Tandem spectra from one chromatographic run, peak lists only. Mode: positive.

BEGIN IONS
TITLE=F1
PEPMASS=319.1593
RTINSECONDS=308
319.159 100
215.028 19
197.120 16
105.035 12
197.018 11
121.031 10
150.065 9
145.066 6
211.083 5
END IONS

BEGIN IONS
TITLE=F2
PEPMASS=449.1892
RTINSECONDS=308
149.063 100
149.027 29
105.037 17
150.067 9
449.189 8
241.149 4
227.133 3
193.091 3
END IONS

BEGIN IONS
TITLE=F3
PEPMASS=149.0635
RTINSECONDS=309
105.038 100
95.052 39
77.041 27
149.064 17
106.038 8
96.056 5
END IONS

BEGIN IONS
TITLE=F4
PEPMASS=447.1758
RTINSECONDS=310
149.063 100
149.027 22
105.036 18
327.148 11
163.079 8
150.066 8
229.074 6
89.063 4
193.089 4
END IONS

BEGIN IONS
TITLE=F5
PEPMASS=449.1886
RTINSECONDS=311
449.189 100
229.073 29
240.237 28
327.148 18
149.064 12
447.250 7
241.242 5
447.177 5
105.036 4
149.026 3
163.080 3
328.154 3
215.029 3
261.153 3
230.079 2
247.093 2
193.124 2
387.214 2
208.157 2
243.102 2
150.103 2
261.115 2
END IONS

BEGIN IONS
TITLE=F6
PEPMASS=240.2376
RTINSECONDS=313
105.036 100
163.078 21
106.040 12
240.238 9
95.051 8
END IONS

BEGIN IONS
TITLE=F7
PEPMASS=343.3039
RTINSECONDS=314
240.237 100
105.036 19
163.079 17
241.241 13
183.178 5
149.063 3
95.088 3
END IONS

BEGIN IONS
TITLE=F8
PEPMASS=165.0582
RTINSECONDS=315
121.033 100
105.037 68
111.046 25
95.051 17
77.042 17
84.962 12
106.041 12
165.061 10
156.037 10
122.034 8
93.038 6
112.050 6
65.040 6
123.047 6
94.040 5
142.022 5
114.038 4
102.971 4
124.009 4
END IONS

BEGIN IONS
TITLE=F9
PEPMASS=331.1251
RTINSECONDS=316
149.063 100
165.058 78
121.031 37
105.036 32
166.061 10
150.067 8
END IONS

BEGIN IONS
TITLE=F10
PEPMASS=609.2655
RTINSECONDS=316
609.267 100
549.244 56
489.222 26
227.148 22
550.247 16
429.199 12
143.088 10
309.155 8
369.175 8
169.105 7
490.222 6
228.154 4
261.115 4
387.176 4
287.171 4
551.245 4
249.132 3
144.095 3
430.203 3
370.176 3
347.193 3
209.135 3
END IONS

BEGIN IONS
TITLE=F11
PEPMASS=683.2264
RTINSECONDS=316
353.108 100
337.113 50
387.180 38
353.198 17
365.142 17
354.116 16
367.124 15
366.145 15
353.237 15
351.220 12
367.188 8
681.370 8
354.204 7
337.213 7
369.157 7
351.194 7
388.180 7
369.204 6
335.226 6
338.117 5
369.104 5
681.422 5
END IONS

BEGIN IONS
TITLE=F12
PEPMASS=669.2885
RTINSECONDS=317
669.289 100
609.267 62
549.243 30
227.148 20
610.269 19
489.220 16
169.104 11
550.245 8
429.197 8
287.170 6
369.174 6
611.272 5
228.151 4
490.222 4
353.202 3
347.191 3
337.111 3
430.202 3
309.152 3
353.106 3
185.136 3
209.137 2
END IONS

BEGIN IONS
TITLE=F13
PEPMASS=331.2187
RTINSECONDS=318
149.063 100
105.036 37
125.099 13
150.066 12
189.117 8
165.058 7
97.105 6
293.218 5
153.094 4
83.088 4
121.029 4
121.104 4
171.104 4
197.017 4
81.073 3
135.119 3
106.039 3
95.088 3
147.121 3
107.085 3
END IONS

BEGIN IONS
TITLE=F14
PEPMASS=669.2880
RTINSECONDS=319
669.288 100
609.266 59
549.243 30
227.148 26
610.268 18
489.220 16
169.104 13
429.198 10
550.245 9
240.237 8
287.170 7
369.175 5
228.153 5
490.225 4
667.524 4
611.271 4
309.152 3
185.137 3
209.136 2
430.199 2
428.297 2
183.120 2
END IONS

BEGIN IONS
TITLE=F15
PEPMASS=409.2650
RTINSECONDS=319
409.265 100
407.250 28
269.142 5
215.028 4
333.180 4
149.063 4
149.025 4
167.109 4
205.124 3
107.087 3
105.038 3
119.085 3
145.103 3
257.117 3
END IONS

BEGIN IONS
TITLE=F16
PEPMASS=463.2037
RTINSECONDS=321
463.204 100
347.117 16
348.121 4
233.082 3
461.255 1
105.034 1
461.303 1
349.122 1
150.063 1
121.104 1
149.061 1
271.124 1
123.084 1
END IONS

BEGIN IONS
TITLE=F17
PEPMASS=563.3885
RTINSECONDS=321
563.387 100
561.354 13
227.133 5
561.285 4
327.092 4
261.116 4
201.128 4
337.112 4
371.218 3
245.140 3
277.181 2
149.099 2
353.202 2
351.182 2
159.121 2
163.079 2
323.188 2
193.125 2
105.033 2
215.027 2
353.109 2
321.181 2
END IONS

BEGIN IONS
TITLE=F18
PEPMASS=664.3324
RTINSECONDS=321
227.148 100
609.266 60
287.171 52
169.105 34
549.242 30
347.193 20
185.137 19
209.136 17
228.151 16
489.219 13
95.051 13
429.198 11
288.170 10
407.213 10
240.239 10
369.175 9
245.157 9
157.102 9
181.105 9
337.110 8
143.086 8
145.105 7
END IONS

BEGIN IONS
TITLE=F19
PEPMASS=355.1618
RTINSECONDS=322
297.118 100
243.107 75
355.161 41
298.120 18
285.119 17
211.080 15
149.063 13
229.090 12
267.105 11
244.110 10
213.093 9
235.079 9
241.090 8
212.087 8
257.086 7
253.093 7
228.082 7
255.105 7
181.069 6
286.119 6
299.125 6
265.094 6
END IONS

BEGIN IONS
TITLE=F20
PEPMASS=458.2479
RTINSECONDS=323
149.063 100
163.077 29
105.036 26
347.118 11
159.070 10
150.065 8
193.087 8
173.083 8
233.082 5
455.239 5
227.131 5
125.098 5
159.120 4
365.169 4
261.135 4
153.096 4
117.092 3
189.118 3
107.087 3
164.081 3
165.130 3
161.137 3
END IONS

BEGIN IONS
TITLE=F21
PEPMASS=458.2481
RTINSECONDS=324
149.063 100
163.078 85
105.035 41
240.236 23
150.067 15
243.088 11
173.083 8
241.240 8
125.100 8
164.085 7
233.081 7
227.131 7
245.151 7
135.119 7
109.103 6
89.063 6
107.089 6
133.103 6
255.160 5
261.137 5
163.116 5
183.178 5
END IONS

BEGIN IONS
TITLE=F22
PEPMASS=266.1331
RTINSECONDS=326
237.069 100
219.058 96
201.047 38
128.988 29
209.000 28
144.984 25
167.063 25
149.051 24
162.995 21
190.989 20
114.010 19
147.000 19
110.978 18
126.972 18
131.039 18
140.009 18
225.069 17
207.058 15
227.013 13
89.025 12
172.978 12
183.034 12
END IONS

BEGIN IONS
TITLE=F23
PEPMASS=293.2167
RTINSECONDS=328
107.052 100
149.099 72
163.115 29
105.072 25
95.050 25
151.116 23
107.088 23
79.057 21
93.072 19
145.102 17
215.027 16
121.104 16
95.088 16
147.119 15
131.088 15
91.056 15
137.099 14
119.089 14
197.015 14
159.120 13
275.203 13
135.084 12
END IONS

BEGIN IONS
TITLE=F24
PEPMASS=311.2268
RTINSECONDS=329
149.062 100
105.036 37
119.051 22
147.047 12
211.082 9
95.087 8
93.072 8
105.072 7
275.203 6
107.088 6
109.104 6
79.058 6
91.056 6
81.074 5
139.112 4
121.104 4
155.110 4
145.103 4
119.090 4
135.119 4
125.096 4
97.067 4
END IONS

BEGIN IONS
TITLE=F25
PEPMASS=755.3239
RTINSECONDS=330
755.325 100
695.302 44
635.281 19
696.306 16
253.163 10
575.258 10
313.185 8
636.281 7
515.232 5
455.211 4
697.309 4
195.120 4
576.261 3
395.189 3
254.167 2
314.189 2
389.230 2
637.288 2
301.077 2
441.201 2
167.089 2
385.195 2
END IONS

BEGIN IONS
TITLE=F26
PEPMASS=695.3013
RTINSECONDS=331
695.302 100
635.280 44
253.163 22
636.285 18
575.256 18
515.229 9
576.263 7
455.212 6
409.263 4
254.165 4
335.172 3
516.236 3
371.217 3
169.104 3
395.189 3
351.221 3
637.288 3
383.165 3
353.207 2
313.182 2
131.088 2
143.089 2
END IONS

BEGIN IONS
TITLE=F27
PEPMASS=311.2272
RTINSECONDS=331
149.062 100
211.079 42
105.035 35
147.048 14
119.051 12
95.087 10
183.084 9
159.121 8
121.101 7
133.105 6
275.203 6
151.115 6
253.093 6
109.104 6
107.088 6
135.121 6
212.079 6
215.028 6
105.071 5
123.084 5
150.064 5
149.135 5
END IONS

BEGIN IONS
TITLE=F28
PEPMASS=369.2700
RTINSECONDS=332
229.147 100
109.104 72
277.221 25
155.109 22
173.120 18
230.151 14
151.114 13
81.072 12
247.089 12
95.088 10
93.071 10
105.073 10
133.103 10
119.087 9
123.120 9
83.088 9
149.135 9
147.119 8
95.052 8
125.098 7
135.082 7
135.024 7
END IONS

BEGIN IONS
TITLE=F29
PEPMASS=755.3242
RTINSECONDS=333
755.324 100
695.301 44
635.280 19
696.305 14
253.163 11
575.256 8
636.282 7
313.185 7
515.235 5
195.120 4
697.310 4
455.212 3
254.165 3
576.260 3
314.190 2
409.261 2
395.188 2
637.285 1
END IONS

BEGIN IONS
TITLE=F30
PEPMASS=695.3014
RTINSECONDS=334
695.300 100
635.278 49
575.259 24
636.284 20
253.164 14
409.264 10
515.230 10
337.109 7
351.220 6
693.410 6
395.186 6
455.213 5
381.142 5
385.194 5
365.145 5
576.258 5
367.183 5
313.190 4
169.104 4
254.167 4
692.412 4
637.276 4
END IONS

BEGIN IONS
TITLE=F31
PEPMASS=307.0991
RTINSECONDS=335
307.098 100
105.034 22
291.200 21
215.024 14
163.115 12
245.075 11
163.076 8
217.077 7
133.102 7
165.094 7
149.099 6
105.073 6
131.005 6
81.074 6
137.098 6
147.057 6
97.103 6
199.065 6
121.105 5
193.125 5
145.104 5
END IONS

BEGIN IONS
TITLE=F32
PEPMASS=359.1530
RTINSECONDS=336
147.047 100
359.151 70
163.078 59
105.035 46
149.061 29
81.072 10
237.115 10
148.049 9
209.061 9
109.104 8
191.072 8
95.051 8
125.100 8
215.025 7
119.087 7
155.107 7
197.015 6
150.066 5
245.074 5
END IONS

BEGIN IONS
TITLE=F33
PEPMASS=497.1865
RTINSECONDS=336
497.187 100
261.114 27
277.072 13
233.083 5
129.054 5
262.117 4
303.038 3
285.067 3
495.266 2
105.036 2
369.202 2
215.030 2
163.079 2
495.312 2
494.287 2
121.103 2
317.107 2
149.063 2
223.134 2
245.073 2
375.149 2
95.090 2
END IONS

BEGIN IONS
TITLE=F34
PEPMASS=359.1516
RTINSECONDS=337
147.046 100
359.151 71
163.078 57
105.035 53
149.061 36
237.114 13
95.089 12
135.083 9
106.037 8
91.057 8
191.071 7
137.098 7
164.083 7
149.099 6
245.068 6
249.111 6
161.101 5
END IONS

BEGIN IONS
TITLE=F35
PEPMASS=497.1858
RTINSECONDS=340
497.186 100
381.101 14
233.081 13
261.113 10
382.102 2
305.106 2
149.061 2
157.085 1
234.084 1
215.025 1
95.087 1
495.300 1
262.115 1
285.067 1
151.114 1
495.260 1
375.158 1
141.092 1
293.218 1
125.100 1
291.205 1
263.089 1
END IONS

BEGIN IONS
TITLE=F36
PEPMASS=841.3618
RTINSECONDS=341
841.361 100
781.339 31
782.341 13
721.316 12
339.201 6
722.322 5
279.178 5
661.292 5
783.344 4
601.270 2
541.254 2
340.205 2
399.222 2
280.182 2
400.228 2
662.297 2
221.136 1
723.322 1
421.209 1
481.231 1
237.168 1
END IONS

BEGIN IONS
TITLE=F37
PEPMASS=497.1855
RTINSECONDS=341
497.186 100
233.082 39
381.100 33
382.104 8
234.085 5
261.113 2
157.085 1
383.105 1
END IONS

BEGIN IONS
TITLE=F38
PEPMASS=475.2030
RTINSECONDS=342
149.062 100
105.035 15
150.065 8
163.076 7
193.089 6
149.026 5
257.105 3
END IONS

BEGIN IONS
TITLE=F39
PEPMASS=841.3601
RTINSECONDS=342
841.360 100
781.339 33
782.341 12
721.316 12
339.199 6
661.294 5
279.179 5
722.318 4
783.341 4
601.271 3
399.221 2
662.295 2
340.202 2
541.247 2
280.181 2
723.329 2
221.135 1
400.223 1
481.227 1
95.051 1
602.276 1
784.338 1
END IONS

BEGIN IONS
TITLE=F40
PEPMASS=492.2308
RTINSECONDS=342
149.062 100
381.100 24
233.081 22
105.035 18
163.078 12
150.065 8
149.026 8
277.072 6
193.088 5
END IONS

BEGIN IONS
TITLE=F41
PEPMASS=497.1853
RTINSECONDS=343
497.185 100
277.072 28
233.081 15
381.100 13
129.054 10
261.113 6
278.075 4
382.103 3
234.084 3
375.146 2
163.078 1
105.035 1
376.151 1
409.130 1
495.270 1
END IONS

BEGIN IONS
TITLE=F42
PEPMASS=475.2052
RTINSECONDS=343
163.077 100
149.062 58
105.035 41
415.191 36
149.026 34
361.129 26
355.173 26
164.081 15
257.104 13
161.038 13
473.254 10
356.176 8
419.151 7
473.309 7
159.068 6
416.198 6
223.098 6
233.082 6
261.113 6
150.029 6
262.115 5
359.128 5
END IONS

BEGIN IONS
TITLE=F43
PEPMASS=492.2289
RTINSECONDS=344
163.078 100
277.072 38
149.025 37
105.036 32
149.060 18
375.146 13
129.054 13
164.080 10
233.081 10
489.287 10
89.062 7
295.120 6
215.022 4
221.118 4
381.095 3
285.074 3
369.202 3
123.081 3
295.093 3
150.028 3
END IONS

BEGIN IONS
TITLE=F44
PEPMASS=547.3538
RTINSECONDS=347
547.357 100
337.109 30
545.365 13
233.080 9
261.111 9
335.223 8
338.113 8
209.072 2
227.128 2
119.087 2
336.226 2
487.323 2
101.062 2
295.096 2
339.114 2
143.112 2
149.060 2
197.083 2
275.196 2
293.217 2
307.200 2
165.089 1
END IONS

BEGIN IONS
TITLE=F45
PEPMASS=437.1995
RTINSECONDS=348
437.199 100
435.278 16
119.087 3
303.123 3
233.074 2
135.082 2
149.063 2
225.057 2
435.202 2
105.036 1
137.087 1
427.279 1
123.082 1
117.072 1
351.186 1
END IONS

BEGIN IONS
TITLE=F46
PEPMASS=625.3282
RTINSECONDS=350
622.036 100
623.039 25
625.328 18
540.012 11
437.220 5
477.994 5
558.023 5
END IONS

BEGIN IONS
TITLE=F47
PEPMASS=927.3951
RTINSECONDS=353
927.396 100
867.374 24
868.377 11
807.354 7
808.355 4
365.215 3
869.382 3
425.237 3
747.329 3
305.194 2
366.219 2
426.240 2
687.305 1
748.335 1
306.194 1
247.149 1
627.284 1
809.354 1
567.259 1
688.307 1
485.263 1
END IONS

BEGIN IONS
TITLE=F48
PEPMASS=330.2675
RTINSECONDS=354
149.062 100
105.034 29
95.087 12
81.071 10
229.079 10
93.072 9
107.086 9
147.120 8
97.102 7
105.072 7
109.103 7
119.087 6
133.104 6
135.119 5
135.082 5
79.056 5
155.107 5
106.037 5
125.098 4
247.084 4
215.025 4
193.126 4
END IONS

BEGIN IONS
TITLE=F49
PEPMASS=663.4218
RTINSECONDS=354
369.198 100
371.214 61
321.114 43
353.202 33
351.188 29
365.141 28
335.222 25
321.205 22
387.208 22
663.424 20
247.088 18
370.202 16
661.406 16
287.116 15
229.078 13
227.130 13
269.108 12
349.201 12
355.184 10
367.177 10
381.128 10
337.239 9
END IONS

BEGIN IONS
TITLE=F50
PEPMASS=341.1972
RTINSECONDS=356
105.035 100
341.195 91
163.077 85
285.133 11
149.061 9
164.080 8
95.050 7
97.100 7
150.985 6
229.076 6
339.177 5
81.073 4
137.095 4
197.013 4
269.142 4
END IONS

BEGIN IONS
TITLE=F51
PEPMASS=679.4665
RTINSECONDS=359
679.466 100
365.139 12
367.212 8
337.105 4
365.232 3
366.140 3
335.217 2
367.151 2
366.235 1
677.446 1
365.196 1
677.381 1
245.048 1
338.109 1
368.219 1
149.060 1
349.154 1
363.126 1
336.217 1
381.132 1
397.161 1
366.195 1
END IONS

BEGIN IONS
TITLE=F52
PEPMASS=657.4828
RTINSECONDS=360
339.113 100
338.110 90
340.115 62
337.107 54
341.119 9
149.060 7
619.231 5
469.051 4
227.128 3
END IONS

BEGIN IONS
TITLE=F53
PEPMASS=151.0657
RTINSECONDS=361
105.036 100
95.050 34
77.040 27
149.061 18
106.039 16
96.054 4
END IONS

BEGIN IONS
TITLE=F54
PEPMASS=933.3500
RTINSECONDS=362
619.229 100
620.233 35
637.240 11
621.231 11
469.051 8
638.243 4
END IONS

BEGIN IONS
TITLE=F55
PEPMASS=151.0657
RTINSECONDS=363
105.036 100
95.050 35
77.040 26
149.061 17
106.039 16
96.053 4
END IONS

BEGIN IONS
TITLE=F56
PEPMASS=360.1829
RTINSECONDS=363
149.061 100
105.035 28
150.064 11
END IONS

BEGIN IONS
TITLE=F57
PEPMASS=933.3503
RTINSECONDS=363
619.230 100
620.233 34
637.241 11
621.231 10
469.051 9
638.244 4
END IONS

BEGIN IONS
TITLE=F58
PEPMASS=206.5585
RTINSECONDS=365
105.035 100
197.012 49
179.004 40
150.985 28
95.050 25
77.041 17
160.992 16
168.995 14
106.039 6
117.001 5
56.969 5
198.015 4
91.056 4
180.006 4
165.998 4
151.988 4
END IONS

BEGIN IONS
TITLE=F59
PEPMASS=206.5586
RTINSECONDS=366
105.036 100
197.012 58
179.001 34
150.985 28
95.050 21
160.992 18
77.039 12
168.996 12
106.040 6
END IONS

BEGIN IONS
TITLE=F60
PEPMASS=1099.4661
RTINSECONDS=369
1099.467 100
1039.448 15
1040.449 7
979.426 4
1041.456 3
980.430 2
537.288 2
477.268 1
417.246 1
919.404 1
538.291 1
859.392 1
478.273 1
981.426 1
920.399 1
1042.444 1
597.309 1
598.320 1
418.246 1
799.351 1
END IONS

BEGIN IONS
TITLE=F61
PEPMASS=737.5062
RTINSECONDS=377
737.507 100
734.324 6
674.301 3
735.327 2
735.410 1
365.138 1
735.451 1
675.306 1
227.134 1
149.062 1
239.085 1
337.104 1
117.091 1
554.261 1
421.251 1
433.218 1
176.140 1
END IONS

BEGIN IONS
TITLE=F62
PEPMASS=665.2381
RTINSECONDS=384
351.121 100
337.105 76
352.124 23
338.109 17
663.430 8
371.214 5
END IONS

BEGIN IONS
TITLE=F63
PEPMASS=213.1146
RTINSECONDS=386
105.035 100
149.061 55
77.039 16
106.037 16
95.048 14
149.012 9
150.062 6
131.000 5
116.985 5
END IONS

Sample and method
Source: Homo sapiens
MS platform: maXis
Preparation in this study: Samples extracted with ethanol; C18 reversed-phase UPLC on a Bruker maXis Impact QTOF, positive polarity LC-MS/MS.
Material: oral cavity swab
Clinical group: healthy late preterm infant
Method: C18 RP-UPLC maXis Impact positive mode
Repository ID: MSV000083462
